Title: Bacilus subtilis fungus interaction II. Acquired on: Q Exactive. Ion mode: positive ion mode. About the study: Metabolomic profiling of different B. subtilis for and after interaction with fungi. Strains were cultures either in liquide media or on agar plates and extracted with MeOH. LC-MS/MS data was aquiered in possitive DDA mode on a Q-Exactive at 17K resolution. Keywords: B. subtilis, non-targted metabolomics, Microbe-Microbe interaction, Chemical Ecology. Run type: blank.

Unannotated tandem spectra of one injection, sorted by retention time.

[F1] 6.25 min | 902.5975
902.596 100%; 842.570 23%; 406.188 5%; 388.175 4%; 370.165 8%; 342.168 14%; 324.160 5%; 314.176 14%; 296.163 14%; 268.168 6%

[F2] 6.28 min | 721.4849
721.485 100%; 661.468 10%; 285.096 26%; 267.086 44%; 249.075 23%; 239.093 13%; 221.082 34%; 193.086 12%; 177.091 7%; 175.075 9%

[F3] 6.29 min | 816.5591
816.561 100%; 756.536 18%; 644.415 6%; 362.159 4%; 316.154 5%; 293.172 19%; 288.159 6%; 270.150 6%; 260.164 4%; 242.153 5%

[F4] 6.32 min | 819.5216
819.521 100%; 759.503 18%; 323.113 46%; 305.102 35%; 287.092 37%; 277.107 27%; 259.096 49%; 241.086 28%; 231.101 23%; 213.091 30%

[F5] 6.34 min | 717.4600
523.473 11%; 392.287 2%; 391.282 3%; 336.223 9%; 335.219 10%; 195.003 100%; 176.993 2%; 109.101 2%; 95.086 7%; 81.070 3%

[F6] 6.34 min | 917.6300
917.629 100%; 857.600 13%; 351.108 23%; 333.099 18%; 305.102 17%; 287.091 16%; 269.081 9%; 259.097 16%; 245.082 9%; 241.086 10%

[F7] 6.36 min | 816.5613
816.561 100%; 756.539 20%; 644.414 5%; 391.283 16%; 366.201 3%; 362.162 5%; 320.151 13%; 316.155 3%; 293.172 46%; 288.160 4%

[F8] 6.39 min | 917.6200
917.627 100%; 857.601 15%; 351.108 15%; 333.095 19%; 305.103 14%; 287.091 11%; 269.082 5%; 259.098 10%; 245.082 5%; 241.088 5%

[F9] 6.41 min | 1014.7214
1014.724 100%; 370.166 8%; 343.378 7%; 342.171 28%; 314.175 10%; 296.166 10%

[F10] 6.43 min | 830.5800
830.576 100%; 770.554 19%; 658.430 11%; 486.284 10%; 334.165 22%; 306.170 14%; 288.160 28%; 270.149 16%; 260.165 17%; 242.154 14%

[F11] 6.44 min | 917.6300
917.627 100%; 752.503 7%; 351.110 7%; 341.261 6%; 333.097 6%; 305.103 12%; 287.091 8%; 269.079 6%; 259.097 12%; 245.081 27%

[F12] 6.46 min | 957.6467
957.650 100%; 897.218 2%; 715.428 11%; 686.967 2%; 645.345 19%; 633.083 2%; 591.435 2%; 405.138 3%; 198.975 2%; 85.029 4%

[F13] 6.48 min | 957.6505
957.650 100%; 715.426 11%; 645.349 26%; 405.138 4%; 142.819 3%

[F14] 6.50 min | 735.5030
735.505 100%; 452.447 4%; 269.043 4%; 257.102 8%; 239.091 60%; 212.033 4%; 211.097 18%; 208.183 4%; 193.086 17%; 142.918 4%

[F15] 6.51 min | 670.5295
327.143 6%; 309.133 24%; 253.071 100%; 235.060 22%; 209.081 33%; 207.066 26%; 181.086 14%; 181.050 80%; 163.075 32%; 153.055 6%

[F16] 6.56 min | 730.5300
730.525 100%; 477.320 6%; 294.131 8%; 293.173 69%; 267.157 5%; 250.144 47%; 208.134 49%; 207.137 5%; 195.004 6%; 179.106 5%

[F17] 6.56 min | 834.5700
774.560 100%; 580.421 37%; 468.296 32%; 366.227 52%; 355.071 34%; 295.119 41%; 285.098 43%; 254.103 89%; 208.098 35%; 193.086 37%

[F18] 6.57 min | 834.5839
660.064 47%; 295.120 44%; 285.097 100%; 267.086 47%; 254.103 69%; 249.077 43%; 126.149 40%

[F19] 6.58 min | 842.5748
842.577 100%; 782.558 11%; 364.176 6%; 346.166 16%; 328.156 5%; 318.169 12%; 300.159 13%; 282.149 10%; 272.165 7%; 254.154 9%

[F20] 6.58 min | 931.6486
931.649 100%; 871.629 15%; 759.508 5%; 469.846 5%; 323.112 20%; 305.102 31%; 287.092 6%; 277.105 7%; 259.097 36%; 231.102 13%

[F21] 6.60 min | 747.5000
747.502 100%; 687.485 10%; 269.102 25%; 251.092 68%; 233.081 16%; 223.097 8%; 205.087 35%; 189.091 7%; 187.075 12%; 177.091 8%

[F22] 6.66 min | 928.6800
928.688 100%; 868.665 16%; 756.542 9%; 644.416 7%; 380.171 3%; 362.160 11%; 316.156 6%; 288.160 8%; 270.149 8%; 242.154 4%

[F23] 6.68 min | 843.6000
843.596 100%; 783.586 37%; 649.479 4%; 417.275 5%; 323.159 5%; 305.149 21%; 300.160 6%; 277.155 18%; 259.143 4%; 219.175 13%

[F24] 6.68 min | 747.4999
747.498 88%; 687.478 9%; 556.107 5%; 545.216 6%; 269.102 24%; 251.092 100%; 233.081 39%; 223.098 6%; 205.086 51%; 189.092 9%

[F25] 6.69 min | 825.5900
825.598 61%; 653.445 7%; 504.075 4%; 477.319 8%; 389.207 6%; 388.247 100%; 345.218 90%; 317.223 4%; 317.186 8%; 303.206 47%

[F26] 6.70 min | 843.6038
843.599 100%; 783.585 32%; 761.606 4%; 346.166 4%; 323.159 9%; 305.150 12%; 295.166 4%; 277.155 4%; 219.175 5%; 91.926 4%

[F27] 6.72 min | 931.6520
931.651 100%; 871.629 14%; 323.113 50%; 305.102 36%; 287.091 27%; 277.107 26%; 259.097 43%; 241.085 19%; 231.101 24%; 213.092 22%

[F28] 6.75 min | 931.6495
931.651 100%; 871.620 16%; 323.113 58%; 305.102 32%; 287.091 33%; 277.107 28%; 259.096 39%; 241.086 17%; 231.102 21%; 213.091 27%

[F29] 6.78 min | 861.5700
861.570 100%; 801.544 24%; 749.447 4%; 614.594 4%; 351.108 5%; 333.095 12%; 305.100 5%; 269.079 4%; 259.098 6%; 245.082 4%

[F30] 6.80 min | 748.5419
748.534 100%; 688.510 41%; 666.530 13%; 576.391 11%; 312.217 7%; 228.087 12%; 225.768 6%; 211.060 7%; 200.092 12%; 182.081 30%

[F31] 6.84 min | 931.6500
931.652 100%; 323.113 33%; 305.102 28%; 295.119 9%; 287.091 22%; 277.108 28%; 259.097 56%; 241.087 11%; 231.102 21%; 213.091 20%

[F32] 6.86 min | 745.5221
745.525 100%; 633.398 5%; 403.810 2%; 309.133 10%; 291.741 1%; 291.123 2%; 263.128 3%; 249.114 1%; 235.133 8%; 195.003 17%

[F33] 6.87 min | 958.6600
958.661 100%; 898.638 7%; 788.039 6%; 388.176 7%; 342.169 23%; 324.159 7%; 314.174 21%; 296.165 24%; 155.046 5%; 154.067 5%

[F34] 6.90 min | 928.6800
928.688 100%; 909.366 7%; 756.538 11%; 748.455 5%; 532.285 7%; 401.146 6%; 393.735 5%; 380.169 6%; 316.155 10%; 231.053 6%

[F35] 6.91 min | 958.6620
958.658 100%; 898.639 17%; 786.509 7%; 578.096 5%; 342.171 10%; 314.176 8%; 296.162 5%; 218.998 4%; 152.163 5%; 91.926 5%

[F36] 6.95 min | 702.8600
504.658 2%; 475.148 2%; 362.926 21%; 310.094 2%; 294.940 4%; 226.952 100%; 225.856 2%; 158.964 51%; 90.977 38%

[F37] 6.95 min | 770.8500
463.506 3%; 430.915 10%; 393.208 2%; 362.928 24%; 226.952 100%; 170.941 3%; 158.964 61%; 118.987 2%; 112.117 3%; 90.977 45%

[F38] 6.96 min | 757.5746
757.574 100%; 645.444 14%; 544.361 2%; 533.323 5%; 515.383 21%; 432.238 9%; 431.253 16%; 376.245 3%; 358.237 3%; 319.130 3%

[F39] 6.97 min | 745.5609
745.560 100%; 633.434 14%; 521.312 7%; 519.139 1%; 493.316 1%; 473.088 1%; 409.184 4%; 279.981 1%; 195.003 11%; 75.004 1%

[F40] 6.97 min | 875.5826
875.586 100%; 815.553 6%; 739.450 17%; 323.112 30%; 305.102 44%; 277.107 17%; 259.096 57%; 231.102 25%; 213.091 9%; 198.975 20%

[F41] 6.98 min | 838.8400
430.915 14%; 362.928 24%; 226.952 100%; 189.886 3%; 158.964 58%; 149.904 3%; 90.977 37%; 82.071 3%

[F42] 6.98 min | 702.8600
699.916 2%; 656.452 2%; 482.390 2%; 362.927 18%; 311.136 2%; 294.939 4%; 226.952 100%; 226.930 3%; 158.964 55%; 90.977 24%

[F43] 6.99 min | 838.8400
549.929 2%; 430.915 15%; 362.926 20%; 358.073 2%; 294.940 4%; 273.026 2%; 226.952 100%; 180.859 2%; 158.964 50%; 90.977 28%

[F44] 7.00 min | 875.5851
875.584 100%; 815.572 16%; 323.113 33%; 305.102 38%; 287.092 18%; 277.107 18%; 259.096 54%; 231.102 21%; 213.092 16%; 198.974 12%

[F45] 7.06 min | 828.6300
828.636 76%; 575.430 23%; 423.777 4%; 420.889 4%; 391.282 100%; 349.235 5%; 296.788 4%; 279.156 14%; 207.136 5%; 99.993 3%

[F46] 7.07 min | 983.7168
983.716 100%; 685.468 8%; 671.482 25%; 335.218 32%; 314.168 5%; 287.767 5%; 135.158 4%; 106.898 4%; 82.088 3%

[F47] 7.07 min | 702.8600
374.441 2%; 362.928 15%; 294.940 3%; 247.743 2%; 226.952 100%; 170.937 2%; 158.964 54%; 135.047 2%; 90.977 34%

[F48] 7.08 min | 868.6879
841.646 6%; 297.096 100%; 279.086 47%; 264.243 7%; 235.097 33%; 226.952 7%; 207.102 41%; 189.092 9%; 187.076 6%; 161.096 6%

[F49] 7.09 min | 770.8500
445.185 2%; 430.915 3%; 362.926 19%; 279.825 3%; 226.952 100%; 186.195 2%; 158.964 60%; 90.977 38%

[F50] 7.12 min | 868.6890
422.676 6%; 382.989 6%; 297.097 100%; 279.087 44%; 235.097 25%; 233.082 11%; 207.101 25%; 189.091 10%; 161.097 7%; 90.976 6%

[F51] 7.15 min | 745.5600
745.558 100%; 633.435 26%; 521.309 13%; 409.185 3%; 368.426 3%; 221.020 2%; 213.754 2%; 195.003 39%; 116.046 2%

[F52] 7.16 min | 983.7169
983.718 100%; 846.202 5%; 685.461 8%; 671.482 27%; 335.219 32%; 260.784 4%; 206.847 4%; 195.965 4%

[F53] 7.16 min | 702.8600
430.915 4%; 362.927 21%; 306.792 3%; 294.938 3%; 272.185 2%; 226.952 100%; 158.964 64%; 90.977 44%

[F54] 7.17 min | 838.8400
600.899 2%; 430.915 13%; 362.927 19%; 294.937 3%; 226.952 100%; 158.965 43%; 93.949 2%; 90.977 28%

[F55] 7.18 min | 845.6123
845.613 100%; 785.595 8%; 673.464 7%; 297.097 15%; 279.087 20%; 233.082 12%; 217.087 8%; 207.102 14%; 189.091 14%; 161.097 6%

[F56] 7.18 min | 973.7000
973.697 100%; 802.988 6%; 379.089 6%; 351.108 22%; 333.098 11%; 305.102 12%; 287.092 13%; 259.097 20%; 241.086 8%; 215.108 7%

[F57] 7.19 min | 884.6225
884.625 100%; 824.600 7%; 712.475 6%; 552.390 4%; 408.063 5%; 374.159 14%; 328.155 17%; 302.176 6%; 300.161 5%; 282.150 6%

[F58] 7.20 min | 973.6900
973.697 100%; 913.670 10%; 801.545 9%; 351.108 12%; 333.098 11%; 315.086 5%; 305.102 6%; 287.091 11%; 261.112 4%; 259.097 11%

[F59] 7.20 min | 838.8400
498.904 2%; 430.913 16%; 383.096 2%; 362.927 30%; 333.904 2%; 294.937 3%; 226.952 100%; 158.964 35%; 148.162 2%; 90.977 28%

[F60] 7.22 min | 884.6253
884.622 100%; 824.601 18%; 712.478 9%; 600.356 9%; 472.456 5%; 374.160 7%; 328.155 20%; 300.159 5%; 282.148 8%; 219.086 5%

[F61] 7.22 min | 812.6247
353.160 32%; 297.097 100%; 279.087 45%; 261.074 10%; 235.097 25%; 233.081 12%; 217.085 14%; 207.103 30%; 189.092 21%; 171.096 8%

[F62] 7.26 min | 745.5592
745.557 100%; 661.003 1%; 633.434 19%; 521.308 9%; 459.307 2%; 409.184 5%; 195.101 1%; 195.003 23%; 147.979 1%; 125.021 2%

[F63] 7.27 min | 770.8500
737.037 2%; 620.977 2%; 504.164 1%; 430.915 13%; 362.927 25%; 294.938 7%; 226.952 100%; 185.049 2%; 158.964 37%; 90.977 27%

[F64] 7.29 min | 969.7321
969.740 100%; 671.484 24%; 547.993 7%; 431.256 6%; 382.461 6%; 335.219 23%; 98.875 5%; 83.008 6%

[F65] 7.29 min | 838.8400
718.606 2%; 469.569 2%; 430.915 14%; 378.850 2%; 362.927 20%; 294.939 2%; 226.952 100%; 158.965 40%; 115.904 2%; 90.977 24%

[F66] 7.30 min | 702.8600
597.145 2%; 430.915 3%; 362.928 17%; 294.940 3%; 294.075 2%; 283.028 2%; 237.125 2%; 226.952 100%; 158.964 53%; 90.977 33%

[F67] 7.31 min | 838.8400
762.634 2%; 577.946 2%; 430.913 18%; 362.927 27%; 294.938 7%; 277.781 2%; 226.952 100%; 158.964 49%; 90.977 31%

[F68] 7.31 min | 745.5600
745.559 100%; 633.437 18%; 551.503 2%; 521.311 7%; 409.184 2%; 365.190 1%; 347.185 1%; 310.172 1%; 195.003 20%

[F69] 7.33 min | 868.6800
520.373 7%; 519.368 7%; 452.719 6%; 424.949 6%; 409.220 5%; 297.097 100%; 279.086 44%; 261.076 7%; 233.082 18%; 207.103 20%

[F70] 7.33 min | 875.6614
875.662 100%; 763.533 17%; 739.448 18%; 724.069 4%; 651.411 4%; 415.686 4%; 198.975 26%; 179.173 4%; 158.194 3%; 139.051 3%

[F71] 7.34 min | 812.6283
445.302 5%; 409.221 6%; 353.161 21%; 297.097 100%; 279.086 60%; 261.077 9%; 251.092 8%; 233.081 8%; 205.086 7%

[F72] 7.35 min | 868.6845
446.936 7%; 297.097 100%; 279.086 68%; 261.076 12%; 233.081 21%; 207.102 10%; 189.091 6%; 174.012 5%

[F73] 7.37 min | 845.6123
845.613 100%; 673.470 7%; 297.097 30%; 279.086 47%; 261.076 24%; 251.092 17%; 233.081 30%; 207.102 7%; 205.087 9%; 189.091 8%

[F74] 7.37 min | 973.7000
973.697 100%; 913.673 13%; 801.558 9%; 351.108 19%; 333.098 19%; 315.086 6%; 305.101 17%; 287.091 26%; 261.111 8%; 259.097 15%

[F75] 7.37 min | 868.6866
431.297 5%; 409.224 6%; 297.097 100%; 279.087 67%; 261.076 18%; 251.092 15%; 233.081 23%; 207.101 4%; 205.086 4%; 189.091 5%

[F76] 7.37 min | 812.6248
409.222 8%; 353.160 23%; 297.097 89%; 279.087 100%; 261.077 9%; 251.092 10%; 235.096 7%; 233.082 25%; 189.090 6%; 187.076 7%

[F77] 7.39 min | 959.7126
959.715 100%; 703.476 15%; 647.490 19%; 629.475 7%; 430.920 4%; 335.220 25%; 283.816 4%; 176.930 3%; 89.902 3%

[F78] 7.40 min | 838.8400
635.159 2%; 486.689 2%; 430.916 16%; 362.927 26%; 344.777 2%; 308.300 2%; 226.952 100%; 158.964 42%; 90.977 26%

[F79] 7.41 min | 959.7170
959.716 100%; 780.765 3%; 703.475 15%; 629.478 9%; 580.626 3%; 512.933 3%; 417.201 3%; 335.219 20%; 227.005 3%

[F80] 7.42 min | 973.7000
973.696 100%; 913.676 19%; 351.107 27%; 333.097 18%; 315.086 12%; 305.102 23%; 287.092 24%; 269.080 10%; 261.112 10%; 259.097 17%

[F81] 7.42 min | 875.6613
875.661 100%; 763.526 6%; 739.449 20%; 541.690 4%; 390.298 4%; 336.852 4%; 198.975 22%; 141.875 3%

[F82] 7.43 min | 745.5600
745.559 100%; 633.435 25%; 599.568 1%; 521.309 14%; 503.304 1%; 459.307 1%; 409.185 6%; 391.176 1%; 297.058 1%; 195.003 11%

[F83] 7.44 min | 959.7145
959.721 100%; 703.476 13%; 647.491 9%; 629.478 11%; 603.182 7%; 335.219 27%; 113.151 5%; 106.991 5%

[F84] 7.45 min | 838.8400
430.914 18%; 362.927 30%; 329.276 2%; 294.939 3%; 226.974 4%; 226.952 100%; 158.965 45%; 131.925 2%; 91.931 2%; 90.977 27%

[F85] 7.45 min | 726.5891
327.144 13%; 309.133 26%; 253.071 100%; 235.061 19%; 209.081 28%; 207.066 15%; 181.086 12%; 181.050 44%; 163.076 23%; 153.055 8%

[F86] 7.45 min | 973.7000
973.697 100%; 801.547 20%; 351.109 35%; 333.097 34%; 315.087 12%; 305.102 21%; 287.091 42%; 259.097 23%; 241.084 15%; 213.091 9%

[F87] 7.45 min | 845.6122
845.613 100%; 785.591 6%; 673.467 5%; 297.097 30%; 279.087 32%; 261.076 19%; 251.091 13%; 233.081 19%; 205.086 7%; 189.092 4%

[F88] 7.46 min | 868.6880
624.153 6%; 297.097 100%; 279.087 37%; 261.076 11%; 253.229 6%; 233.081 12%; 205.086 7%; 171.803 7%; 148.123 5%; 125.096 5%

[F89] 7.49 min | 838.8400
805.281 2%; 604.743 2%; 432.014 2%; 430.914 17%; 362.926 20%; 294.940 6%; 226.952 100%; 181.833 2%; 158.964 37%; 90.977 26%

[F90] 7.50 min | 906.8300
752.905 3%; 538.420 3%; 498.901 3%; 430.916 25%; 362.926 27%; 294.940 4%; 226.952 100%; 158.964 41%; 90.977 30%; 84.866 2%

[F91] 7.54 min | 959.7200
959.716 100%; 703.475 13%; 647.482 13%; 629.481 6%; 548.110 4%; 353.230 5%; 335.218 5%

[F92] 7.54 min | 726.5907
685.436 58%; 327.145 16%; 309.133 21%; 253.071 100%; 235.061 11%; 209.081 34%; 207.066 19%; 181.086 9%; 181.050 60%; 163.075 31%

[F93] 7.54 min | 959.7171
959.715 100%; 703.474 21%; 698.628 4%; 629.470 7%; 353.233 7%; 335.217 13%; 179.789 4%; 91.930 6%

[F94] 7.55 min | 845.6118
845.612 100%; 785.590 11%; 297.096 74%; 279.086 75%; 261.076 19%; 251.091 29%; 233.082 27%; 205.087 17%; 189.092 4%; 187.076 8%

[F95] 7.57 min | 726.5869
685.437 100%; 650.789 1%; 271.083 1%; 253.071 16%; 235.060 2%; 209.081 5%; 207.066 4%; 181.087 1%; 181.050 10%; 163.076 6%

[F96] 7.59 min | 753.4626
753.466 89%; 685.439 31%; 592.492 5%; 504.123 4%; 446.544 4%; 435.836 4%; 428.246 4%; 423.185 5%; 228.265 4%; 198.975 100%

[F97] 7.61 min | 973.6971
973.697 100%; 766.896 9%; 591.599 6%; 424.391 7%; 351.108 14%; 333.096 10%; 305.100 20%; 287.091 14%; 259.097 13%; 165.158 7%

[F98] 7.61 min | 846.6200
846.627 100%; 604.453 5%; 297.098 20%; 280.089 17%; 279.087 34%; 261.076 6%; 252.095 4%; 251.092 10%; 233.081 10%; 207.102 5%

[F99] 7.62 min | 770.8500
736.974 2%; 536.958 2%; 430.915 10%; 391.295 2%; 362.927 24%; 294.937 2%; 226.952 100%; 226.930 3%; 158.964 49%; 90.977 31%

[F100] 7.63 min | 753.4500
685.438 100%; 664.142 2%; 216.986 4%; 198.974 86%; 77.044 2%

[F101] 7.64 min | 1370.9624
727.632 3%; 663.455 46%; 607.392 35%; 554.874 3%; 551.329 45%; 495.266 100%; 474.919 3%; 439.204 41%; 383.140 17%; 327.079 5%

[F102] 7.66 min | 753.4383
685.436 24%; 475.243 2%; 423.189 3%; 301.213 3%; 216.985 5%; 198.975 100%; 176.992 5%; 124.938 2%

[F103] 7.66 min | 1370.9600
838.107 3%; 708.515 4%; 663.455 100%; 607.392 59%; 551.329 45%; 495.266 82%; 439.204 32%; 407.164 3%; 383.142 16%; 244.984 3%

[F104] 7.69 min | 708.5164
663.455 44%; 607.393 61%; 551.329 50%; 495.267 100%; 439.204 49%; 401.208 13%; 383.141 27%; 327.078 11%; 167.980 20%; 124.938 8%

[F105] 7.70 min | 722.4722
722.472 100%; 679.432 3%; 466.232 9%; 423.190 6%; 415.223 5%; 401.207 11%; 301.211 6%; 185.991 9%; 167.980 27%; 124.938 10%

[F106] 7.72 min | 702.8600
539.492 2%; 430.913 3%; 362.927 20%; 294.939 3%; 226.952 100%; 195.003 7%; 164.009 10%; 158.964 44%; 120.966 9%; 90.977 28%

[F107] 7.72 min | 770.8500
594.755 4%; 515.130 4%; 430.915 6%; 371.395 4%; 362.928 25%; 290.738 4%; 226.952 100%; 177.043 4%; 158.964 38%; 90.977 28%
